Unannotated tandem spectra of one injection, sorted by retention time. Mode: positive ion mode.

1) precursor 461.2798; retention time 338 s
m/z | intensidade (%)
:--- | :---
84.0798 | 5.9
93.0725 | 13.2
95.0851 | 30.3
98.9857 | 44.8
107.0852 | 13.5
109.0997 | 29.0
119.0848 | 12.7
121.1014 | 20.5
123.1166 | 12.9
127.0124 | 36.4
131.0849 | 13.4
133.1012 | 13.4
135.1181 | 7.7
143.0856 | 5.1
145.0990 | 14.6
147.1130 | 5.6
149.0942 | 11.2
149.1324 | 15.7
155.0092 | 18.9
159.1221 | 7.7
161.1431 | 8.1
165.0886 | 50.3
166.0938 | 16.1
173.0526 | 6.0
173.1312 | 16.8
177.1602 | 5.5
183.0428 | 14.2
189.1331 | 6.1
201.0533 | 10.9
203.1807 | 6.9
257.1293 | 6.1
261.1673 | 5.8
270.0621 | 5.5
291.0769 | 7.2
335.2576 | 100.0
336.2640 | 20.5

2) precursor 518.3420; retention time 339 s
m/z | intensidade (%)
:--- | :---
95.0841 | 3.4
104.1054 | 29.6
105.1079 | 4.7
146.9807 | 19.6
156.1343 | 7.9
176.9921 | 3.4
184.0764 | 5.9
190.9636 | 3.4
216.9716 | 3.6
288.0286 | 3.1
313.2763 | 32.0
314.2791 | 4.2
334.9571 | 3.5
335.2616 | 3.2
459.1562 | 5.7
459.2468 | 100.0
460.2518 | 27.0
478.3257 | 4.9
479.3293 | 4.4
496.3371 | 3.7
516.3621 | 4.8
518.3494 | 21.4

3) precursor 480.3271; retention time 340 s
m/z | intensidade (%)
:--- | :---
77.0263 | 3.1
83.0845 | 3.1
95.0833 | 3.6
109.0902 | 3.2
121.0980 | 3.1
135.0845 | 5.1
135.1137 | 6.7
137.0916 | 5.9
137.1347 | 3.9
145.1024 | 3.9
148.9977 | 7.9
149.0954 | 8.0
149.1284 | 4.2
159.1170 | 3.9
163.1545 | 4.1
165.0906 | 100.0
166.0946 | 10.2
184.0740 | 3.1
203.1757 | 3.2
247.2379 | 3.5
265.2480 | 4.9
335.2510 | 9.6
339.2886 | 28.6
340.2953 | 3.2
478.3045 | 3.1

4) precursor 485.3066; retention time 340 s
m/z | intensidade (%)
:--- | :---
95.0853 | 4.3
98.9822 | 10.9
155.0105 | 15.2
239.2322 | 3.8
257.2491 | 3.1
313.2741 | 100.0
314.2775 | 24.8
315.2807 | 3.5

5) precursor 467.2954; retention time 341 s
m/z | intensidade (%)
:--- | :---
98.9822 | 7.2
121.1014 | 4.2
123.1156 | 4.4
133.0997 | 5.3
149.0951 | 69.3
150.1001 | 16.1
155.0102 | 22.7
173.1335 | 3.0
174.1032 | 7.3
175.1114 | 22.7
176.1163 | 5.3
188.1229 | 4.0
189.1281 | 100.0
190.1318 | 11.6
203.1433 | 16.0
217.1597 | 4.8
313.2758 | 10.6
314.2735 | 3.1
411.3607 | 6.0

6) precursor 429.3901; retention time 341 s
m/z | intensidade (%)
:--- | :---
95.0844 | 3.0
123.1191 | 3.0
133.0766 | 3.4
137.0582 | 7.2
145.1053 | 3.6
149.0956 | 100.0
150.0979 | 6.6
151.0732 | 3.3
173.1279 | 3.4
174.1032 | 4.9
175.1113 | 18.3
175.1450 | 3.2
177.0934 | 9.6
188.1238 | 4.4
189.1277 | 77.8
189.1617 | 3.4
190.1306 | 6.1
203.1418 | 22.9
213.1681 | 5.5
246.9806 | 3.3
281.2219 | 3.2
411.3672 | 7.6
427.2834 | 7.5

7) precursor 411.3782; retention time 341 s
m/z | intensidade (%)
:--- | :---
105.0689 | 3.3
119.0476 | 3.2
121.1006 | 10.6
131.0849 | 7.0
133.0955 | 5.0
147.1202 | 3.2
149.0947 | 52.2
157.0993 | 4.7
159.0844 | 5.7
159.1148 | 5.0
161.0995 | 4.0
163.1090 | 3.5
169.0876 | 3.9
174.1026 | 9.3
175.0692 | 3.4
175.1102 | 32.9
181.1170 | 8.6
188.1077 | 5.8
189.1266 | 100.0
190.1299 | 10.3
201.1176 | 3.3
203.1429 | 19.8
204.1476 | 3.9
213.1649 | 6.5
215.1457 | 3.8
217.1603 | 3.7
231.1708 | 5.3
251.1776 | 5.9
266.2824 | 5.4
307.1612 | 6.6
308.1549 | 3.5
409.3437 | 3.8

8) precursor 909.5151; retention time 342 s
m/z | intensidade (%)
:--- | :---
121.1033 | 19.7
184.0733 | 19.4
221.1580 | 21.1
252.9532 | 18.5
280.2145 | 19.7
285.1050 | 33.9
285.1764 | 20.6
313.2832 | 23.7
335.2580 | 31.1
443.2037 | 27.7
443.2861 | 23.7
492.1248 | 22.0
518.3158 | 20.6
578.4023 | 27.0
622.0226 | 21.3
631.2473 | 48.1
632.2654 | 20.4
657.6998 | 19.0
681.3441 | 100.0
682.3461 | 72.5
748.4385 | 20.2
905.3194 | 25.6

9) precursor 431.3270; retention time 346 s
m/z | intensidade (%)
:--- | :---
95.0824 | 3.9
97.0939 | 4.3
106.0496 | 41.3
107.0826 | 4.0
109.1024 | 5.2
111.1100 | 4.9
112.0702 | 3.9
116.0351 | 11.7
121.1019 | 12.6
135.1047 | 5.7
137.1315 | 8.5
143.0477 | 4.2
145.0597 | 100.0
149.0930 | 15.7
150.0834 | 4.1
151.0726 | 5.0
163.0699 | 16.3
174.1076 | 4.3
189.1246 | 5.0
190.1269 | 4.0
201.1593 | 3.8
203.1451 | 4.8
224.2024 | 9.4
233.2237 | 15.2
234.2325 | 3.9
251.2370 | 22.3
273.2246 | 4.7
280.2625 | 34.4
281.2643 | 4.8
289.2052 | 4.1
298.2697 | 4.3
308.2560 | 5.2
326.2614 | 6.5
377.2732 | 5.0
395.2869 | 4.3
413.2960 | 5.0

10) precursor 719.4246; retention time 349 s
m/z | intensidade (%)
:--- | :---
121.1016 | 3.3
123.1154 | 3.5
127.0369 | 5.8
159.1179 | 3.6
185.0377 | 4.0
193.1325 | 5.2
201.0769 | 5.5
211.1302 | 6.1
233.1857 | 3.4
243.0863 | 4.0
251.1236 | 8.7
252.1263 | 4.0
285.1039 | 6.9
307.2313 | 12.5
421.1902 | 3.7
469.2052 | 51.7
469.2842 | 8.2
470.2111 | 14.9
471.1972 | 4.0
491.2586 | 100.0
492.2657 | 23.7
493.2726 | 5.4
557.3399 | 4.2
717.4581 | 4.4

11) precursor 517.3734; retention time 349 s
m/z | intensidade (%)
:--- | :---
79.0516 | 5.0
91.0523 | 5.8
93.0695 | 6.3
105.0696 | 16.4
109.0956 | 6.2
121.1015 | 9.9
127.0395 | 5.7
133.1023 | 6.8
147.0768 | 5.6
147.1100 | 5.0
149.1018 | 6.5
149.1289 | 5.7
159.1200 | 7.8
177.0069 | 7.4
189.1609 | 5.7
190.9574 | 5.1
193.1188 | 18.0
205.1946 | 6.5
211.1353 | 18.8
215.1808 | 12.6
263.2439 | 9.4
267.0977 | 18.1
267.1549 | 8.1
279.2330 | 6.9
285.0999 | 49.6
286.0981 | 10.8
303.1016 | 5.5
307.2272 | 10.3
308.1143 | 5.2
337.2671 | 7.0
407.2941 | 5.2
479.3082 | 6.5
497.3232 | 53.4
498.3330 | 21.6
499.3264 | 11.9
515.3374 | 100.0

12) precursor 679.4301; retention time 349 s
m/z | intensidade (%)
:--- | :---
93.0685 | 5.4
95.0843 | 5.0
111.0412 | 4.6
119.0867 | 5.6
121.1012 | 13.2
127.0376 | 9.2
133.0990 | 6.0
135.1169 | 7.3
147.1169 | 10.7
149.0980 | 4.7
149.1325 | 5.7
157.1007 | 8.3
159.1161 | 5.7
175.1124 | 8.8
193.0914 | 6.7
193.1230 | 64.6
194.1261 | 5.9
211.1318 | 81.8
212.1381 | 11.5
215.1782 | 12.6
233.1920 | 11.8
267.0899 | 5.2
267.1606 | 17.7
285.1006 | 17.4
285.1688 | 16.2
286.1044 | 6.4
286.1744 | 5.9
307.2265 | 100.0
308.2263 | 13.5
355.1746 | 5.8
429.2107 | 17.3
499.3452 | 5.7
517.3531 | 42.5
518.3629 | 9.9
661.3918 | 13.8
662.3855 | 6.6

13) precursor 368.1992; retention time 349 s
m/z | intensidade (%)
:--- | :---
85.0250 | 3.5
119.0840 | 3.7
123.1167 | 4.0
177.0042 | 3.7
185.0438 | 3.2
203.0598 | 8.3
204.0680 | 4.2
211.1336 | 4.6
241.0812 | 5.9
249.0789 | 16.9
255.0883 | 6.1
259.1110 | 3.5
267.0930 | 35.0
268.1012 | 3.1
283.1241 | 3.8
285.0631 | 4.8
285.1007 | 100.0
286.1055 | 7.0
289.1538 | 3.2
303.1109 | 6.8
304.1194 | 3.7
307.1590 | 5.1
308.1186 | 3.5

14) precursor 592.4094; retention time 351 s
m/z | intensidade (%)
:--- | :---
98.1022 | 3.5
112.0901 | 6.3
115.0850 | 12.4
157.1011 | 5.1
158.0805 | 6.9
160.9143 | 3.4
175.1081 | 3.8
177.0072 | 4.0
179.1413 | 4.9
182.0900 | 14.3
184.0808 | 3.5
185.0110 | 3.3
199.1120 | 5.9
217.0411 | 3.9
217.1293 | 100.0
218.1314 | 16.2
219.0161 | 3.4
243.0894 | 3.3
261.1013 | 5.8
286.1522 | 7.6
293.0573 | 13.8
311.0594 | 4.0
319.1974 | 5.1
320.1301 | 6.4
320.1597 | 4.4
337.2021 | 14.0
367.2838 | 21.9
379.2275 | 3.7
385.3365 | 3.3
405.2655 | 3.2

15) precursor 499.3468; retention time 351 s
m/z | intensidade (%)
:--- | :---
95.0846 | 31.0
99.0447 | 13.3
105.0685 | 12.9
107.0839 | 14.8
109.0298 | 11.4
109.0985 | 35.0
121.0960 | 9.3
123.1177 | 15.3
127.0383 | 8.7
133.0987 | 18.2
134.1030 | 8.2
135.1150 | 11.8
137.1292 | 12.7
147.1142 | 22.1
151.1115 | 13.8
161.1357 | 21.3
163.1448 | 9.0
173.1339 | 13.7
175.1497 | 20.5
177.1659 | 9.5
183.0629 | 11.5
184.0723 | 23.0
195.0014 | 11.0
218.9978 | 8.8
245.2278 | 23.1
246.2284 | 9.0
263.2360 | 34.3
264.2424 | 14.2
317.1746 | 8.5
337.2747 | 100.0
338.2774 | 21.5
339.2907 | 19.3
415.3228 | 10.7
459.2439 | 48.8
469.3705 | 22.1
497.3592 | 9.0

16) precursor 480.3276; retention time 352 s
m/z | intensidade (%)
:--- | :---
98.9824 | 4.6
109.1022 | 3.0
155.0083 | 6.0
165.0909 | 59.5
166.0951 | 6.6
216.0634 | 3.6
308.2958 | 22.2
339.2906 | 100.0
340.2934 | 19.9
341.2915 | 3.1

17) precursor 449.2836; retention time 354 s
m/z | intensidade (%)
:--- | :---
95.0842 | 12.5
97.0983 | 3.3
105.0661 | 3.4
107.0843 | 8.2
109.1000 | 9.7
112.9993 | 28.9
119.0833 | 4.9
121.1019 | 7.9
133.0972 | 6.2
135.1142 | 6.4
137.1319 | 4.2
147.1140 | 7.0
151.0747 | 4.1
163.1447 | 4.4
169.0263 | 21.2
175.1497 | 3.8
177.1622 | 4.6
187.0331 | 3.8
245.2291 | 4.7
263.2383 | 6.8
337.2153 | 3.2
337.2726 | 100.0
338.2766 | 22.2

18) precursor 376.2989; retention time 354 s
m/z | intensidade (%)
:--- | :---
107.0496 | 14.7
123.0435 | 100.0
124.0463 | 10.0
133.0635 | 5.2
137.0611 | 3.1
147.0789 | 4.6
149.0576 | 15.3
159.0807 | 3.5
163.0744 | 15.5
177.0894 | 3.5
191.1770 | 5.2
285.1887 | 4.6
303.1960 | 11.8
304.1990 | 3.6

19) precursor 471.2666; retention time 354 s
m/z | intensidade (%)
:--- | :---
79.0571 | 4.0
98.9811 | 6.0
107.0833 | 11.3
109.1000 | 11.5
119.0951 | 4.0
123.1180 | 8.1
125.0948 | 8.3
133.0992 | 9.8
134.9816 | 46.0
136.1230 | 3.9
145.0993 | 4.5
147.1168 | 7.7
155.0138 | 4.9
157.0985 | 4.6
161.1379 | 4.6
175.1475 | 6.8
177.1386 | 4.3
193.1598 | 5.6
208.9977 | 5.6
209.0190 | 5.9
245.2220 | 8.6
263.2346 | 6.9
337.2743 | 100.0
338.2756 | 21.8
339.2830 | 5.2
359.2572 | 6.4
364.2384 | 4.9
377.2586 | 7.4

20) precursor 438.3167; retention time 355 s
m/z | intensidade (%)
:--- | :---
98.9817 | 6.8
155.0078 | 10.0
266.2847 | 100.0
267.2857 | 23.7
284.2944 | 22.7
285.3027 | 5.9
364.2581 | 4.8
365.2615 | 3.1
420.2831 | 3.2

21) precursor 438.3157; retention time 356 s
m/z | intensidade (%)
:--- | :---
98.9832 | 3.2
155.0102 | 5.2
266.2842 | 100.0
267.2861 | 16.9
284.2920 | 20.1
285.2941 | 4.6
364.2617 | 3.3

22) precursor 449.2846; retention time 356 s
m/z | intensidade (%)
:--- | :---
95.0847 | 19.0
105.0679 | 3.7
107.0849 | 4.1
109.0990 | 7.1
112.9981 | 44.2
119.0847 | 4.3
121.0994 | 5.4
123.1158 | 3.2
133.0998 | 3.2
135.1145 | 4.0
137.1312 | 4.7
147.1176 | 6.0
149.1320 | 4.5
161.1323 | 4.4
169.0237 | 17.1
187.0356 | 3.4
245.2309 | 3.3
263.2396 | 9.1
337.2767 | 100.0
338.2811 | 25.8

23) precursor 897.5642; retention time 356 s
m/z | intensidade (%)
:--- | :---
169.0255 | 10.2
187.0356 | 3.1
263.2351 | 3.5
337.2729 | 100.0
338.2761 | 18.1

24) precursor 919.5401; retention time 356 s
m/z | intensidade (%)
:--- | :---
134.9802 | 15.6
155.0089 | 12.2
173.0222 | 6.1
212.9935 | 3.1
229.0473 | 9.2
263.2374 | 3.3
299.1410 | 3.0
337.2732 | 31.5
338.2753 | 6.5
359.2577 | 12.7
360.2523 | 4.6
377.2649 | 5.8
427.1978 | 3.2
455.1852 | 3.1
471.2475 | 100.0
472.2496 | 27.0
473.1807 | 3.7
473.2141 | 3.7
487.2154 | 6.3
500.3719 | 3.1

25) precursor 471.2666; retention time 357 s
m/z | intensidade (%)
:--- | :---
95.0832 | 13.3
96.0886 | 4.2
98.9832 | 39.9
101.0582 | 3.8
105.0702 | 8.1
109.1018 | 18.5
116.9937 | 4.4
121.0980 | 7.1
123.1123 | 8.3
133.1012 | 12.5
134.9819 | 71.6
135.1168 | 5.8
147.1176 | 6.1
153.0468 | 4.3
155.0100 | 92.8
156.0162 | 7.9
175.1449 | 6.8
190.1590 | 4.1
203.1795 | 4.3
209.0195 | 8.6
209.0913 | 4.1
213.1623 | 4.3
229.0455 | 7.2
255.2134 | 5.3
264.2356 | 4.1
313.2112 | 3.9
327.2841 | 8.5
337.2082 | 3.8
337.2749 | 100.0
338.2735 | 24.4
342.1809 | 3.8
359.2553 | 3.9
377.2612 | 6.6
404.6805 | 4.3
425.3342 | 4.6
454.2297 | 4.6

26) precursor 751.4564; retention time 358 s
m/z | intensidade (%)
:--- | :---
97.0314 | 12.3
179.0456 | 11.7
207.1375 | 15.8
283.1434 | 23.3
291.1907 | 12.3
293.1934 | 11.6
294.2094 | 14.6
307.1658 | 11.2
338.2776 | 12.2
407.2068 | 12.9
483.2751 | 12.0
491.2637 | 100.0
492.2477 | 14.7
492.2798 | 18.8
501.2330 | 45.8

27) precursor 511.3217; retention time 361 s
m/z | intensidade (%)
:--- | :---
93.0712 | 3.1
95.0851 | 8.4
98.9820 | 13.1
109.0952 | 5.4
121.0994 | 8.9
123.1178 | 4.5
149.1315 | 3.7
155.0098 | 10.8
173.0199 | 7.5
184.0723 | 5.7
265.2535 | 6.5
266.2580 | 3.8
339.2364 | 3.1
339.2889 | 100.0
340.2905 | 19.3
341.2947 | 5.0
367.1795 | 3.9

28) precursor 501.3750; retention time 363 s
m/z | intensidade (%)
:--- | :---
133.0988 | 29.6
150.9417 | 20.3
168.9610 | 37.9
204.9724 | 25.5
224.9783 | 27.5
242.9930 | 30.5
258.0350 | 18.4
275.9486 | 19.3
309.1705 | 20.5
433.1932 | 25.5
443.2472 | 36.5
469.3639 | 23.6
499.3364 | 37.7
499.3686 | 100.0

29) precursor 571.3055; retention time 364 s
m/z | intensidade (%)
:--- | :---
86.0964 | 7.5
112.0741 | 35.6
135.0423 | 10.3
140.1056 | 12.0
166.0862 | 9.8
166.1221 | 7.8
190.1188 | 8.6
192.1020 | 51.9
193.1067 | 10.7
201.0542 | 62.7
202.0566 | 12.0
223.0727 | 12.8
225.0543 | 24.1
229.0526 | 9.5
251.0706 | 16.5
255.0650 | 8.8
310.1458 | 43.5
311.1404 | 7.7
320.1044 | 7.0
327.2958 | 7.0
336.1574 | 43.2
337.1622 | 16.8
338.1422 | 56.4
339.1435 | 18.9
345.0823 | 10.5
345.1150 | 34.1
346.1164 | 7.3
355.0946 | 9.1
373.1062 | 51.9
374.1051 | 9.1
383.0927 | 7.0
401.1057 | 42.0
458.1923 | 28.6
459.1976 | 9.4
486.1947 | 100.0
487.1924 | 31.2

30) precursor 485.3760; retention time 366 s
m/z | intensidade (%)
:--- | :---
98.9793 | 20.9
147.1134 | 17.2
150.9474 | 12.9
159.1113 | 32.5
168.9585 | 19.9
173.1314 | 17.0
185.1325 | 16.1
186.9660 | 23.5
187.0360 | 54.5
204.9787 | 100.0
205.0486 | 13.3
207.1769 | 12.7
227.0023 | 13.0
236.1508 | 14.1
247.0951 | 12.7
261.0140 | 14.3
319.1939 | 21.4
321.2693 | 40.5
322.2726 | 15.4
334.9232 | 15.4
337.2033 | 55.6
339.2717 | 16.1
455.1792 | 16.1
473.1990 | 54.0
483.3051 | 14.1

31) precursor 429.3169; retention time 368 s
m/z | intensidade (%)
:--- | :---
95.0848 | 17.0
109.0652 | 12.4
113.0006 | 20.7
119.0834 | 14.9
121.0633 | 15.8
133.1035 | 24.0
145.0996 | 14.7
159.0786 | 16.2
165.1270 | 21.2
169.0258 | 22.4
171.1152 | 12.8
173.0958 | 21.9
181.1187 | 20.1
183.1360 | 21.2
185.1322 | 30.9
187.1119 | 17.0
187.1473 | 22.4
189.1303 | 13.0
197.1285 | 12.2
199.1490 | 12.2
203.1416 | 14.4
209.1335 | 15.2
213.1651 | 16.5
215.1442 | 15.0
223.1467 | 13.5
225.1592 | 15.2
229.1602 | 26.5
249.1668 | 17.6
267.1724 | 28.8
285.1828 | 23.5
295.2062 | 18.2
297.2220 | 15.0
315.2301 | 19.3
393.2798 | 37.4
411.2879 | 100.0
412.2948 | 20.6

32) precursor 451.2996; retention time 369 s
m/z | intensidade (%)
:--- | :---
83.0767 | 4.2
95.0844 | 11.2
98.9826 | 4.2
109.0984 | 7.8
112.9981 | 100.0
119.0812 | 6.8
121.0973 | 6.9
133.1017 | 4.1
161.1330 | 6.0
169.0255 | 59.0
177.1658 | 5.7
187.0361 | 6.5
189.1615 | 6.7
253.1992 | 4.1
263.2343 | 4.9
337.2739 | 52.4
338.2773 | 18.5
355.2633 | 6.1
449.2508 | 5.8
449.2880 | 9.5

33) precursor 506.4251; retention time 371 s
m/z | intensidade (%)
:--- | :---
104.1059 | 100.0
105.1079 | 3.5
132.1014 | 21.6

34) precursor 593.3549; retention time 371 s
m/z | intensidade (%)
:--- | :---
180.1033 | 52.0
181.1017 | 6.6
301.1535 | 100.0
302.1568 | 25.9
303.1610 | 4.9
466.2331 | 7.5

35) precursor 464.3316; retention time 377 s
m/z | intensidade (%)
:--- | :---
155.0087 | 7.4
283.0838 | 3.3
292.2995 | 100.0
293.3039 | 18.5
310.3098 | 20.8
311.3144 | 6.8
390.2812 | 6.0
446.3079 | 3.2

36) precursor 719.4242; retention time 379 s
m/z | intensidade (%)
:--- | :---
117.0727 | 6.3
121.0963 | 8.3
136.1182 | 6.0
145.0524 | 6.5
145.0956 | 8.1
147.1145 | 12.6
171.1154 | 8.2
184.0725 | 9.7
185.1310 | 7.4
191.0269 | 6.8
197.1376 | 7.8
243.0884 | 6.5
251.1169 | 12.8
259.2119 | 11.4
281.1786 | 8.5
283.1552 | 6.7
285.1666 | 6.1
293.1911 | 6.8
323.1483 | 6.4
335.2607 | 9.6
419.2153 | 6.1
441.1739 | 100.0
442.1702 | 23.1
469.1985 | 14.7
491.2630 | 37.7
512.2267 | 6.6
519.2894 | 50.9
520.3009 | 16.4
539.3433 | 6.3
539.3796 | 8.8
557.3383 | 7.3
557.3839 | 6.8
717.2572 | 7.1
717.3689 | 19.6
717.4741 | 7.7

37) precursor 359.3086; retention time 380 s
m/z | intensidade (%)
:--- | :---
81.0696 | 12.4
93.0686 | 18.1
95.0842 | 29.9
105.0703 | 14.0
107.0850 | 56.6
109.0645 | 9.2
109.1001 | 45.5
119.0842 | 16.8
121.1000 | 41.4
123.1154 | 13.0
133.1014 | 31.0
135.0802 | 10.1
135.1163 | 100.0
147.1164 | 22.8
149.1329 | 72.0
159.1161 | 12.6
161.1329 | 24.1
163.1098 | 13.0
163.1462 | 41.5
167.1063 | 9.9
173.1341 | 9.8
175.1479 | 19.7
177.1306 | 9.7
177.1639 | 17.8
179.1072 | 9.2
181.1210 | 14.7
189.1635 | 16.8
195.1383 | 33.3
203.1825 | 13.6
205.1591 | 9.3
217.1927 | 14.7
231.2079 | 10.0
249.1862 | 11.8
263.1977 | 13.3
323.2725 | 12.2
341.2863 | 12.1

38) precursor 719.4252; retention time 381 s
m/z | intensidade (%)
:--- | :---
119.0852 | 4.7
121.0990 | 4.9
127.0378 | 3.5
137.0951 | 4.9
147.1171 | 3.4
171.1165 | 3.0
201.0784 | 4.2
207.1383 | 4.9
223.0987 | 4.6
241.1989 | 4.9
249.1117 | 13.4
250.1158 | 3.4
251.1281 | 5.8
257.0700 | 4.3
257.1420 | 4.5
259.2011 | 5.0
281.1754 | 5.4
323.2733 | 4.3
333.2442 | 8.9
335.2653 | 5.0
441.1738 | 100.0
442.1732 | 21.8
443.1747 | 4.2
467.1826 | 12.8
469.2084 | 7.3
491.2654 | 33.3
492.2639 | 11.8
493.2674 | 4.1
497.3182 | 3.1
519.2909 | 57.9
520.2943 | 12.4
521.3035 | 4.1
539.3747 | 6.5
557.3411 | 8.5
717.3817 | 92.1

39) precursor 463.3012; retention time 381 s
m/z | intensidade (%)
:--- | :---
93.0685 | 3.8
95.0851 | 12.1
98.9841 | 11.2
109.1012 | 14.9
119.0838 | 4.3
121.0994 | 3.8
123.1163 | 4.0
127.0138 | 12.8
133.1004 | 5.4
135.1176 | 3.1
147.1158 | 3.2
155.0096 | 15.2
161.1332 | 3.5
183.0414 | 15.7
201.0517 | 6.0
263.2367 | 7.3
337.2727 | 100.0
338.2769 | 22.4

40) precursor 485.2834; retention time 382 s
m/z | intensidade (%)
:--- | :---
91.0527 | 6.0
95.0857 | 12.6
105.0701 | 4.9
109.1018 | 10.2
119.0777 | 3.6
121.1003 | 6.0
123.1177 | 3.8
133.1023 | 4.1
147.1130 | 5.9
148.9971 | 100.0
161.1319 | 9.9
175.1498 | 5.4
223.0348 | 7.9
263.2358 | 4.2
337.2092 | 3.3
337.2747 | 74.1
338.2778 | 21.8
359.2543 | 6.6
377.2643 | 3.8

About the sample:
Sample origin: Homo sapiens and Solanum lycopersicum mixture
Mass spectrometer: maXis
Material: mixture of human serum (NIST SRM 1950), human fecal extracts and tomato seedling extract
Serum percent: 0
Extract: 70/30 methanol/water, SPE Oasis HLB
Title: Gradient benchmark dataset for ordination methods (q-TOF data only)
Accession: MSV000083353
